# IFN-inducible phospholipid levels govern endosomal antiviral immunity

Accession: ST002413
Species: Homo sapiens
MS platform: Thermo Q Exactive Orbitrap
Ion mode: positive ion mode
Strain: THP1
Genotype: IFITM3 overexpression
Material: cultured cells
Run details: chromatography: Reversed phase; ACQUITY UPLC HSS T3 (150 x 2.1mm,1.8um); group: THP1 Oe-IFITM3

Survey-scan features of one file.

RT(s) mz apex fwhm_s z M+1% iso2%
395 628.4993 1.4e5 9 1 36 8
395 504.3424 1.9e4 4 - - -
395 733.5168 1.5e4 5 2 72 -
395 267.2318 1.1e4 444 - - -
395 453.4414 9.9e3 9 - - -
395 510.4004 9.3e3 6 - - -
395 589.3270 1.4e4 7 - - -
395 210.1968 9.2e3 27 - - -
397 711.5049 2.1e4 6 2 54 -
397 394.3528 8.7e4 13 1 31 -
397 372.3472 7.5e4 14 1 23 -
397 377.3261 2.9e4 14 - - -
397 397.2949 1.0e4 20 - - -
397 496.4209 9.6e3 4 - - -
399 435.3793 7.4e4 13 1 28 -
399 399.3082 2.5e4 13 - - -
399 689.4921 1.8e4 4 2 123 -
399 464.4311 1.3e4 11 - - -
399 198.1985 1.2e4 47 - - -
399 164.9206 9.9e3 124 - - -
400 584.4732 1.9e5 14 1 34 8
400 541.4689 1.1e4 6 - - -
403 650.4390 5.8e4 6 1 44 -
403 461.3586 3.5e4 10 - - -
403 667.4784 3.1e4 6 2 64 -
403 259.2826 2.7e4 44 - - -
403 171.1379 1.8e4 89 - - -
403 399.3259 1.1e4 15 - - -
403 143.1180 1.0e4 379 - - -
404 645.4659 2.3e4 7 2 73 -
404 504.3903 1.3e4 9 - - -
404 460.2800 3.8e4 4 - - -
404 440.3149 2.0e4 4 - - -
406 540.4472 2.8e5 8 1 29 6
406 375.3945 4.3e4 45 - - -
406 508.3765 3.4e4 5 - - -
406 561.3766 9.8e3 4 - - -
406 258.2792 1.5e5 52 - - -
406 391.3529 3.9e4 13 1 23 -
406 623.4526 3.5e4 4 2 82 -
406 350.3265 2.1e4 12 - - -
406 680.4846 1.4e4 9 - - -
406 435.3471 1.4e4 4 - - -
406 280.2636 9.2e3 22 - - -
408 417.3364 2.1e4 8 - - -
408 524.3723 1.7e4 4 - - -
408 601.4396 3.9e4 5 2 50 -
409 398.3629 4.5e4 18 - - -
409 305.2477 1.5e4 4 - - -
409 389.4101 1.1e4 44 - - -
410 688.4987 3.4e4 5 1 39 -
410 363.9551 9.7e3 10 - - -
410 758.5669 9.5e3 16 - - -
411 155.1476 2.4e4 57 - - -
411 818.6197 1.4e4 4 - - -
412 496.4209 3.0e5 9 1 28 5
412 579.4265 3.9e4 5 2 57 -
412 501.3761 2.9e4 9 - - -
412 537.4474 1.6e4 9 - - -
412 517.3505 1.4e4 6 - - -
412 283.1751 1.3e4 166 - - -
412 225.2325 1.3e4 42 - - -
412 342.3367 1.1e4 19 - - -
413 428.3731 7.9e4 5 1 31 -
413 299.2582 9.2e3 51 - - -
414 399.3668 1.2e4 13 - - -
414 239.2006 1.1e4 399 - - -
414 305.3033 9.2e3 34 - - -
415 557.4135 3.3e4 5 2 73 -
415 228.2688 2.9e4 22 - - -
415 132.1332 2.7e4 71 - - -
415 141.1331 1.7e4 46 - - -
415 774.5935 2.6e4 5 - - -
417 377.2662 1.5e4 4 - - -
417 535.4002 3.3e4 5 2 62 -
417 592.4329 1.5e4 9 - - -
417 510.4367 1.1e4 7 - - -
417 376.3979 1.0e4 45 - - -
417 311.2565 9.2e3 11 - - -
419 654.3318 4.7e4 4 - - -
419 637.3052 3.1e4 4 - - -
419 518.4051 1.9e4 8 - - -
419 695.3583 1.8e4 4 - - -
419 235.2489 1.3e4 33 - - -
419 197.2106 1.1e4 11 - - -
419 285.3344 1.0e4 25 - - -
419 473.3237 9.2e3 5 - - -
419 452.3946 1.9e5 13 1 28 5
419 457.3499 7.1e4 9 - - -
419 493.4213 4.9e4 8 1 29 -
419 730.5674 4.3e4 5 - - -
419 522.4730 1.5e4 13 - - -
419 476.3066 9.4e3 69 - - -
420 132.1333 3.0e4 16 - - -
420 1008.7400 1.3e4 4 - - -
420 898.6089 9.9e3 43 - - -
421 300.2898 5.6e4 5 - - -
421 513.3878 2.5e4 5 2 61 -
422 427.3893 2.0e4 7 - - -
422 235.2502 1.9e4 26 - - -
422 214.2530 1.7e4 40 - - -
422 249.2665 1.3e4 18 - - -
422 155.9954 9.0e3 124 - - -
422 244.1909 8.9e3 25 - - -
423 284.3312 3.9e4 42 - - -
423 464.3143 3.7e4 5 - - -
423 425.2873 1.5e4 9 - - -
423 176.1435 1.0e4 439 - - -
423 223.1692 9.5e3 123 - - -
423 150.1278 8.9e3 152 - - -
424 686.5409 4.4e4 5 1 45 -
424 491.3740 2.0e4 6 - - -
424 546.3538 1.9e4 4 - - -
424 301.2114 1.7e4 4 - - -
424 452.3116 1.6e4 5 - - -
424 548.4076 1.5e4 5 2 61 -
424 430.2708 1.4e4 5 - - -
424 964.7139 1.4e4 4 - - -
424 403.3055 1.1e4 13 - - -
424 478.1709 9.4e3 4 - - -
424 171.1322 9.2e3 165 - - -
424 524.3714 2.3e5 5 1 30 -
424 488.3245 1.4e4 6 - - -
424 127.1279 1.3e4 7 - - -
424 155.1457 1.1e4 239 - - -
424 273.1671 9.6e3 37 - - -
426 413.3238 3.6e4 13 - - -
426 330.3367 2.1e4 12 - - -
426 408.3685 8.8e4 13 1 24 -
426 449.3950 6.6e4 12 1 29 -
426 391.3418 2.6e4 13 - - -
426 200.1646 1.9e4 10 - - -
426 478.4469 1.7e4 11 - - -
426 368.3523 1.2e4 20 - - -
426 568.4780 9.4e3 4 - - -
428 416.3484 3.9e4 7 1 26 -
428 255.1955 1.3e4 452 - - -
428 197.2105 9.5e3 4 - - -
428 169.1771 9.3e3 5 - - -
428 642.5150 5.7e4 5 1 37 -
428 132.1334 3.0e4 17 - - -
428 920.6881 1.7e4 4 - - -
428 490.3740 1.1e4 4 - - -
428 185.2013 1.0e4 103 - - -
429 636.4595 1.9e4 11 - - -
429 355.3401 1.4e4 13 - - -
429 762.5273 1.2e4 161 - - -
430 141.1330 1.9e4 34 - - -
430 140.1263 1.2e4 299 - - -
430 210.1968 9.6e3 20 - - -
430 257.2670 9.0e3 42 - - -
431 326.3053 1.5e4 6 - - -
431 876.6616 1.5e4 4 - - -
431 447.3472 9.3e3 18 - - -
432 452.3121 2.4e4 4 - - -
432 526.2884 1.8e4 4 - - -
432 134.1176 1.5e4 290 - - -
432 341.3050 1.4e4 14 - - -
432 417.3361 9.9e3 7 - - -
432 238.2279 8.9e3 13 - - -
433 504.3061 4.1e4 5 - - -
433 791.5620 3.3e4 83 1 34 -
433 270.2792 3.0e4 9 - - -
433 598.4889 6.6e4 5 1 36 -
433 354.3367 6.2e4 12 - - -
433 336.3260 3.9e4 11 1 27 -
433 552.4028 3.3e4 4 - - -
433 441.4417 1.2e4 9 - - -
435 412.3898 1.6e5 12 1 26 -
435 376.3187 3.5e4 12 - - -
435 832.6351 1.7e4 4 - - -
435 405.3687 4.1e4 12 1 22 -
435 364.3420 2.0e4 13 - - -
435 769.5463 1.9e4 4 - - -
437 327.2270 1.5e4 4 - - -
437 151.0967 1.1e4 16 - - -
437 369.2976 9.3e3 9 - - -
437 747.5335 2.3e4 4 2 98 -
437 855.5855 8.9e3 21 - - -
439 788.6103 1.9e4 7 - - -
439 554.4626 7.4e4 6 1 30 -
439 725.5203 3.2e4 5 2 68 -
439 239.2482 1.7e4 22 - - -
439 446.2366 1.1e4 100 - - -
440 141.0915 9.8e3 22 - - -
441 132.1334 3.6e4 33 - - -
441 508.3763 2.3e4 4 - - -
441 164.1283 1.2e4 206 - - -
441 156.0787 9.2e3 36 - - -
442 353.2662 8.3e4 7 1 16 -
442 703.5074 3.2e4 5 2 78 -
442 313.2736 2.8e4 17 - - -
442 347.3156 1.5e4 6 - - -
442 349.2377 1.2e4 16 - - -
442 490.3743 9.7e3 5 - - -
442 197.2106 9.4e3 9 - - -
443 744.5838 2.0e4 5 - - -
443 282.2791 1.8e4 11 - - -
443 331.2844 1.2e4 5 - - -
443 369.2401 1.1e4 6 - - -
444 249.2643 9.3e3 18 - - -
444 681.4946 4.3e4 5 2 63 -
446 510.4365 5.6e4 5 1 31 -
446 385.3786 1.6e4 13 - - -
446 132.1217 9.1e3 6 - - -
448 430.3891 7.4e4 8 1 30 -
448 659.4814 4.8e4 5 2 60 -
448 700.5564 1.8e4 4 - - -
448 141.1331 2.0e4 10 - - -
449 510.3921 1.0e5 5 1 29 -
449 155.1477 2.8e4 52 - - -
450 637.4681 5.2e4 5 2 73 -
450 460.3635 2.4e4 13 - - -
450 425.3257 1.2e4 15 - - -
450 465.3189 1.2e4 9 - - -
450 303.2894 9.3e3 4 - - -
450 543.4000 8.8e3 32 - - -
451 235.2498 1.8e4 38 - - -
451 249.2667 1.4e4 47 - - -
451 501.3901 1.1e4 11 - - -
452 615.4550 5.5e4 5 2 65 -
452 466.4103 4.8e4 5 1 21 -
452 190.1591 2.6e4 519 - - -
452 656.5305 1.7e4 4 - - -
452 471.3655 1.6e4 5 - - -
452 282.2542 1.3e4 215 - - -
452 413.3625 1.3e4 5 - - -
452 339.2893 9.6e3 12 - - -
453 379.2818 4.0e4 5 - - -
453 393.2975 2.0e4 7 - - -
453 219.0541 9.0e3 91 - - -
453 237.1849 1.2e4 449 - - -
453 372.3193 1.2e4 23 - - -
455 169.1775 9.1e3 23 - - -
455 593.4418 5.3e4 4 2 79 -
455 308.2948 1.6e4 5 - - -
455 452.3218 1.0e4 21 - - -
455 1168.8497 1.0e4 4 - - -
457 408.3083 2.3e5 5 1 22 -
457 473.4313 7.9e4 4 1 39 -
457 226.1801 6.2e4 5 - - -
457 400.3785 6.2e4 13 1 31 -
457 488.3111 5.5e4 4 - - -
457 250.1777 5.5e4 5 - - -
457 424.2822 5.4e4 5 1 30 -
457 271.2267 4.8e4 4 - - -
457 209.1536 4.6e4 5 - - -
457 487.4468 4.2e4 4 - - -
457 270.2428 3.5e4 5 - - -
457 175.1481 3.0e4 7 - - -
457 510.2934 2.9e4 4 - - -
457 193.1588 2.6e4 4 - - -
457 173.1325 2.6e4 4 - - -
457 269.2111 2.5e4 523 - - -
457 244.1908 2.4e4 7 - - -
457 266.1727 2.4e4 4 - - -
457 211.1692 2.3e4 5 - - -
457 227.2117 2.1e4 7 - - -
457 191.1430 2.0e4 4 - - -
457 132.1451 1.6e4 139 - - -
457 249.2428 1.5e4 45 - - -
457 221.1751 1.3e4 4 - - -
457 229.1799 1.2e4 5 - - -
457 208.1696 1.1e4 4 - - -
457 197.1939 9.4e3 31 - - -
457 571.4289 4.6e4 5 2 74 -
457 391.3416 4.0e4 5 - - -
457 413.3237 3.3e4 5 - - -
457 468.3454 3.0e4 5 - - -
457 141.1331 2.2e4 16 - - -
457 210.1853 1.3e4 4 - - -
457 244.9325 9.5e3 69 - - -
459 422.3837 2.2e4 6 - - -
459 463.4104 1.9e4 5 - - -
459 405.3569 9.0e3 4 - - -
461 549.4156 4.2e4 5 2 62 -
461 1080.7963 1.7e4 5 - - -
462 141.1333 2.1e4 19 - - -
462 141.0914 1.1e4 11 - - -
462 883.5322 1.0e4 9 - - -
462 568.4781 2.1e4 4 - - -
462 578.9032 1.3e4 144 - - -
464 155.1489 2.6e4 27 - - -
464 421.3059 9.6e3 8 - - -
464 363.2528 5.2e4 11 1 27 -
464 527.4028 3.6e4 5 2 66 -
464 1036.7711 2.2e4 6 1 49 -
464 127.1280 1.4e4 40 - - -
464 385.2345 1.3e4 13 - - -
466 235.2501 2.4e4 18 - - -
466 249.2669 1.8e4 18 - - -
466 127.1192 9.9e3 31 - - -
466 134.0998 3.7e4 333 - - -
467 992.7452 2.6e4 5 - - -
467 419.3838 1.3e4 4 - - -
467 256.2270 1.2e4 4 - - -
467 197.2107 9.7e3 31 - - -
467 221.2335 9.0e3 26 - - -
468 505.3893 2.9e4 4 2 48 -
468 407.3131 1.6e4 7 - - -
468 305.1572 1.2e4 175 - - -
469 524.4522 2.1e4 5 - - -
469 385.3312 1.8e4 7 - - -
469 132.0960 1.2e4 148 - - -
470 408.3082 1.8e5 5 1 22 -
470 244.1908 1.2e5 5 1 15 -
470 473.4314 8.9e4 5 1 22 -
470 250.1777 6.6e4 5 - - -
470 271.2267 4.6e4 5 - - -
470 424.2821 4.6e4 5 1 24 -
470 487.4468 4.0e4 5 - - -
470 132.1436 3.8e4 143 - - -
470 266.1727 3.3e4 5 - - -
470 193.1588 2.9e4 5 - - -
470 948.7188 2.7e4 4 1 55 -
470 163.1481 2.4e4 9 - - -
470 211.1693 2.3e4 6 - - -
470 483.3769 2.1e4 6 - - -
470 221.1751 2.0e4 4 - - -
470 287.2216 2.0e4 4 - - -
470 191.1430 2.0e4 4 - - -
470 181.1588 1.7e4 5 - - -
470 208.1697 1.2e4 4 - - -
470 229.1800 1.1e4 6 - - -
470 155.1004 9.0e3 81 - - -
471 399.3258 6.8e4 7 1 25 -
471 226.1802 4.8e4 5 - - -
471 209.1537 3.3e4 5 - - -
471 182.1905 3.2e4 39 - - -
471 175.1481 2.9e4 6 - - -
471 270.2429 2.8e4 5 - - -
471 417.3362 2.1e4 9 - - -
471 173.1326 1.9e4 4 - - -
471 193.1912 1.7e4 197 - - -
471 493.3488 9.2e3 13 - - -
471 389.3969 2.6e4 13 - - -
471 439.3180 2.5e4 5 - - -
471 334.3102 2.0e4 13 - - -
471 463.3779 1.7e4 6 - - -
471 488.3944 1.5e4 9 - - -
471 253.2639 1.1e4 18 - - -
473 222.2198 1.0e4 81 - - -
473 328.3210 5.3e4 5 - - -
473 350.3032 1.6e4 4 - - -
473 453.3181 1.1e4 6 - - -
475 388.3937 8.8e4 14 - - -
475 904.6924 3.1e4 4 1 42 -
475 133.1356 2.0e4 309 - - -
475 252.2279 1.2e4 88 - - -
476 169.1640 9.0e3 29 - - -
477 887.5630 2.2e4 7 - - -
478 339.2871 6.6e4 4 - - -
478 132.1335 3.7e4 43 - - -
478 155.1479 3.0e4 13 - - -
478 208.2101 2.0e4 157 - - -
478 132.0845 1.6e4 239 - - -
479 860.6669 2.9e4 5 1 48 -
479 286.3104 2.2e4 48 - - -
479 242.2479 1.2e4 31 - - -
480 885.5484 3.0e4 4 1 49 -
480 411.2457 1.3e4 4 - - -
480 170.1289 8.9e4 528 - - -
480 131.1544 3.8e4 301 - - -
480 132.1334 3.7e4 17 - - -
480 516.3558 3.1e4 5 - - -
480 458.3022 2.9e4 5 - - -
480 329.2424 2.8e4 5 - - -
480 210.1350 1.3e4 173 - - -
480 457.3045 1.3e4 4 - - -
480 134.1426 1.1e4 242 - - -
480 465.2259 9.5e3 4 - - -
480 221.2111 9.1e3 41 - - -
482 816.6404 3.0e4 5 1 52 -
482 155.1479 3.1e4 21 - - -
482 452.3215 9.9e3 43 - - -
484 284.2947 2.1e4 28 - - -
484 423.3081 2.1e4 6 - - -
484 365.3028 1.7e4 5 - - -
484 133.1443 1.5e4 198 - - -
484 257.2111 9.8e3 4 - - -
485 383.3155 1.1e4 4 - - -
485 270.2062 9.1e3 21 - - -
486 207.2068 1.9e5 201 - - -
486 772.6148 3.4e4 5 1 45 -
486 235.2504 2.3e4 50 - - -
486 746.5335 2.2e4 5 - - -
486 249.2669 1.7e4 20 - - -
486 134.1450 1.7e4 224 - - -
486 556.4414 9.3e3 11 - - -
487 358.3679 1.7e4 9 - - -
487 931.5906 1.4e4 4 - - -
487 158.1177 9.6e3 39 - - -
489 236.2354 3.0e4 150 - - -
489 312.3623 2.4e4 36 - - -
489 548.9139 1.3e4 80 - - -
489 332.2920 3.5e4 7 - - -
489 398.9232 1.5e4 98 - - -
489 278.2885 1.4e4 95 - - -
489 368.3633 1.3e4 6 - - -
489 132.1808 1.3e4 81 - - -
